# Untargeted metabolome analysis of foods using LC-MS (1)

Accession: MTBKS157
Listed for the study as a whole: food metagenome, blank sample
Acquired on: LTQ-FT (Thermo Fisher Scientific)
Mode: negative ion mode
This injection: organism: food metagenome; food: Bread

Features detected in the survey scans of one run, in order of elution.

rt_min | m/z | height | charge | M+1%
80.70 | 517.720 | 2.6e4 | - | -
80.70 | 519.215 | 2.5e4 | 1 | 33
80.70 | 1120.626 | 2.2e4 | - | -
80.70 | 747.095 | 2.2e4 | - | -
80.70 | 479.286 | 1.9e4 | - | -
80.70 | 677.027 | 1.9e4 | - | -
80.70 | 552.470 | 1.9e4 | - | -
80.70 | 424.979 | 1.7e4 | - | -
80.70 | 190.718 | 1.6e4 | - | -
80.70 | 394.625 | 1.5e4 | - | -
80.70 | 839.172 | 1.5e4 | - | -
80.70 | 847.075 | 1.4e4 | - | -
80.70 | 479.853 | 1.2e4 | - | -
80.70 | 870.555 | 1.2e4 | 1 | 40
80.70 | 460.394 | 1.2e4 | - | -
80.70 | 845.085 | 1.2e4 | - | -
80.70 | 966.131 | 1.1e4 | - | -
80.70 | 518.466 | 1.1e4 | - | -
80.70 | 671.969 | 9.4e3 | - | -
80.70 | 480.494 | 8.9e3 | - | -
80.70 | 838.565 | 7.8e3 | - | -
80.70 | 840.152 | 7.6e3 | - | -
80.70 | 1118.884 | 7.6e3 | - | -
80.70 | 517.348 | 7.5e3 | - | -
80.70 | 611.609 | 7.0e3 | - | -
80.70 | 520.969 | 6.8e3 | - | -
80.70 | 960.970 | 6.7e3 | - | -
80.73 | 1430.778 | 2.4e4 | - | -
80.73 | 690.567 | 2.2e4 | - | -
80.73 | 476.262 | 2.1e4 | 1 | 32
80.73 | 953.499 | 1.8e4 | 1 | 55
80.73 | 852.545 | 1.2e4 | 1 | 35
80.73 | 976.550 | 1.2e4 | - | -
80.73 | 424.972 | 1.1e4 | - | -
80.73 | 953.634 | 9.7e3 | 1 | 41
80.73 | 674.488 | 9.6e3 | - | -
80.73 | 953.623 | 9.3e3 | 1 | 72
80.73 | 476.302 | 9.2e3 | - | -
80.73 | 502.248 | 8.8e3 | - | -
80.73 | 1432.784 | 8.6e3 | - | -
80.73 | 480.174 | 6.6e3 | - | -
80.73 | 476.244 | 6.4e3 | - | -
80.77 | 884.536 | 1.8e4 | 1 | 40
80.77 | 1343.902 | 1.0e4 | - | -
80.80 | 394.626 | 9.7e3 | - | -
80.80 | 424.984 | 9.1e3 | - | -
80.80 | 520.090 | 6.8e3 | - | -
80.84 | 1207.829 | 1.7e4 | - | -
80.84 | 699.362 | 7.3e3 | - | -
80.88 | 1216.703 | 2.2e4 | 1 | 62
80.88 | 690.606 | 1.6e4 | - | -
80.88 | 552.486 | 1.1e4 | - | -
80.88 | 1231.831 | 9.5e3 | - | -
80.88 | 716.372 | 8.9e3 | - | -
80.92 | 613.846 | 1.8e4 | - | -
80.92 | 1257.849 | 6.4e3 | 1 | 73
80.95 | 1208.833 | 1.2e4 | 1 | 43
80.95 | 397.136 | 1.1e4 | - | -
80.99 | 1263.822 | 1.6e4 | 1 | 77
81.03 | 969.597 | 7.7e3 | 1 | 53
81.10 | 315.254 | 2.6e4 | - | -
81.14 | 981.598 | 1.0e4 | 1 | 46
81.22 | 316.258 | 3.0e4 | - | -
81.22 | 491.267 | 1.7e4 | 1 | 25
81.22 | 792.541 | 7.3e3 | - | -
81.25 | 538.316 | 4.1e4 | - | -
81.29 | 719.536 | 9.5e3 | - | -
81.34 | 551.319 | 2.7e4 | 1 | 11
81.34 | 1020.788 | 2.0e4 | 1 | 56
81.34 | 1017.825 | 1.4e4 | 1 | 69
81.34 | 832.572 | 1.3e4 | 1 | 42
81.38 | 679.392 | 3.0e4 | 1 | 28
81.38 | 715.369 | 1.4e4 | - | -
81.38 | 531.318 | 1.3e4 | 1 | 31
81.38 | 820.572 | 1.1e4 | 1 | 50
81.46 | 603.339 | 1.5e4 | 1 | 32
81.50 | 829.569 | 1.6e4 | 1 | 36
81.50 | 649.345 | 1.2e4 | 1 | 35
81.55 | 990.595 | 1.1e4 | 1 | 52
81.55 | 613.867 | 6.4e3 | - | -
81.59 | 277.218 | 1.8e4 | 1 | 20
81.59 | 1264.852 | 8.3e3 | 1 | 89
81.59 | 1261.887 | 6.5e3 | 1 | 80
81.81 | 490.130 | 3.5e4 | - | -
81.81 | 492.127 | 3.5e4 | - | -
81.81 | 494.124 | 1.0e4 | - | -
81.85 | 527.287 | 7.4e3 | - | -
82.03 | 749.571 | 2.2e4 | - | -
82.03 | 694.468 | 8.7e3 | - | -
82.03 | 781.488 | 8.5e3 | - | -
82.07 | 767.520 | 8.2e3 | - | -
82.12 | 687.546 | 1.1e4 | - | -
82.17 | 833.519 | 3.2e4 | 1 | 40
82.17 | 753.539 | 6.9e3 | - | -
82.26 | 521.280 | 3.5e4 | 1 | 25
82.26 | 467.292 | 1.4e4 | 1 | 24
82.30 | 740.501 | 2.7e4 | - | -
82.30 | 737.538 | 2.5e4 | 1 | 37
82.34 | 807.504 | 1.9e4 | - | -
82.34 | 742.498 | 8.3e3 | 1 | 40
